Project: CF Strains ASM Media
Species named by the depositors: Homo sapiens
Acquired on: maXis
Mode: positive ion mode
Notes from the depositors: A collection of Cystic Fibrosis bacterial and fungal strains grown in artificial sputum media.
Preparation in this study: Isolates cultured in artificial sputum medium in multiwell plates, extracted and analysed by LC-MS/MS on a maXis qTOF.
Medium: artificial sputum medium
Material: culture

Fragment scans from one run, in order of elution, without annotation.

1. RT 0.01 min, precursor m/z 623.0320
#Mass	relative abundance
540.006	1.000
623.032	0.940
477.989	0.466
558.018	0.342
455.986	0.230
393.971	0.221
475.993	0.157
413.975	0.148
415.974	0.113
331.954	0.101
541.006	0.087
287.946	0.078
289.945	0.075
292.923	0.070
351.960	0.068
309.948	0.055
478.986	0.051
395.970	0.049
411.984	0.047
416.969	0.047
291.940	0.046
333.949	0.044

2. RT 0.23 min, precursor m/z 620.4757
#Mass	relative abundance
540.005	1.000
477.990	0.469
558.012	0.426
541.010	0.233
475.994	0.226
351.961	0.156
455.985	0.134
291.948	0.122
101.994	0.119
349.961	0.119
413.979	0.112
393.972	0.111
463.184	0.109
226.950	0.105
329.960	0.105
204.971	0.102
208.972	0.099
265.994	0.097
414.990	0.097
125.995	0.094
415.971	0.091
168.001	0.089

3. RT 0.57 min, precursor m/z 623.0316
#Mass	relative abundance
623.031	1.000
540.006	0.999
477.988	0.551
558.015	0.344
393.969	0.214
455.988	0.180
541.005	0.170
475.992	0.151
415.974	0.146
331.956	0.125
413.977	0.113
353.956	0.093
478.987	0.087
329.961	0.086
542.010	0.085
416.956	0.079
457.983	0.069
354.943	0.064
456.998	0.064
291.940	0.061
395.968	0.061
290.927	0.059

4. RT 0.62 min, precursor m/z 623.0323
#Mass	relative abundance
623.032	1.000
540.006	0.696
477.989	0.284
558.016	0.264
455.987	0.180
393.970	0.173
475.994	0.134
415.972	0.112
541.006	0.099
413.975	0.069
289.943	0.067
331.954	0.062
329.957	0.060
478.993	0.059
349.963	0.053
414.986	0.053
457.984	0.052
333.950	0.051
542.007	0.048
416.977	0.046
559.015	0.046
352.945	0.045

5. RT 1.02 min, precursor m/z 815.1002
#Mass	relative abundance
194.080	1.000
195.135	0.186
504.094	0.165
351.216	0.153
644.023	0.153
664.996	0.146
333.112	0.141
325.146	0.132
449.145	0.129
641.086	0.127
195.081	0.113
555.103	0.113
484.958	0.111
185.079	0.108
722.381	0.108
420.029	0.106
645.015	0.104
714.028	0.104
239.090	0.101
623.040	0.101
712.016	0.099
698.218	0.096

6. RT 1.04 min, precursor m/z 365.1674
#Mass	relative abundance
194.079	1.000
195.084	0.179
203.103	0.129
159.031	0.125
136.076	0.122
340.888	0.122
205.085	0.119
159.078	0.117
98.023	0.114
131.002	0.105
89.967	0.102
213.003	0.100
217.099	0.097
203.052	0.094
130.082	0.090
202.053	0.089
120.939	0.087
197.077	0.087
247.123	0.087
118.895	0.085
338.803	0.085
180.099	0.084

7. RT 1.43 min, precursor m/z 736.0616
#Mass	relative abundance
644.010	1.000
324.135	0.159
115.035	0.150
448.879	0.135
361.153	0.119
645.009	0.119
226.115	0.114
568.835	0.114
644.679	0.114
622.025	0.110
314.136	0.103
551.251	0.101
149.014	0.096
195.071	0.096
557.199	0.096
538.173	0.094
542.007	0.092
707.895	0.087
519.061	0.085
525.151	0.085
231.062	0.083
527.016	0.083

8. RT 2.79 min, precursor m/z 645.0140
#Mass	relative abundance
645.015	1.000
413.212	0.705
248.155	0.590
373.166	0.582
86.097	0.549
516.392	0.549
244.135	0.533
597.228	0.517
231.104	0.508
295.094	0.508
511.201	0.500
551.195	0.500
625.145	0.500
578.213	0.492
189.084	0.484
445.155	0.484
438.162	0.476
609.955	0.476
493.169	0.467
498.297	0.459
443.224	0.443
171.149	0.426

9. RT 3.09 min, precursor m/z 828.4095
#Mass	relative abundance
488.197	1.000
587.271	0.390
489.203	0.220
828.408	0.202
488.254	0.190
588.274	0.178
438.291	0.138
341.223	0.120
681.369	0.116
243.152	0.103
285.150	0.101
341.150	0.100
341.273	0.097
372.089	0.097
523.276	0.092
425.207	0.089
774.343	0.089
472.183	0.088
479.214	0.088
136.073	0.087
258.106	0.087
437.144	0.087

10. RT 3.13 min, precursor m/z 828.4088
#Mass	relative abundance
488.198	1.000
489.201	0.331
341.219	0.229
828.407	0.216
341.143	0.193
242.150	0.173
587.268	0.168
472.172	0.141
470.192	0.135
131.120	0.131
276.116	0.123
569.262	0.122
453.168	0.119
347.178	0.105
471.181	0.102
588.410	0.102
490.201	0.101
342.219	0.097
302.153	0.096
490.252	0.096
243.153	0.093
348.694	0.092

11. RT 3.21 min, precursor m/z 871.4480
#Mass	relative abundance
871.447	1.000
430.195	0.569
297.155	0.219
431.195	0.192
592.344	0.157
456.237	0.155
356.165	0.135
173.084	0.128
532.250	0.128
612.408	0.126
690.784	0.119
409.218	0.117
683.369	0.117
721.395	0.117
677.370	0.114
853.447	0.114
272.169	0.109
385.267	0.105
415.280	0.105
440.258	0.105
502.934	0.105
199.114	0.103

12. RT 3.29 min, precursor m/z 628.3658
#Mass	relative abundance
187.109	1.000
424.257	0.612
171.111	0.419
327.164	0.409
414.277	0.348
329.182	0.343
396.258	0.343
143.121	0.333
442.266	0.290
188.108	0.274
227.142	0.269
397.241	0.259
288.157	0.256
628.375	0.251
136.087	0.237
311.174	0.232
425.250	0.232
270.140	0.208
297.150	0.206
227.175	0.203
268.249	0.203
219.095	0.201
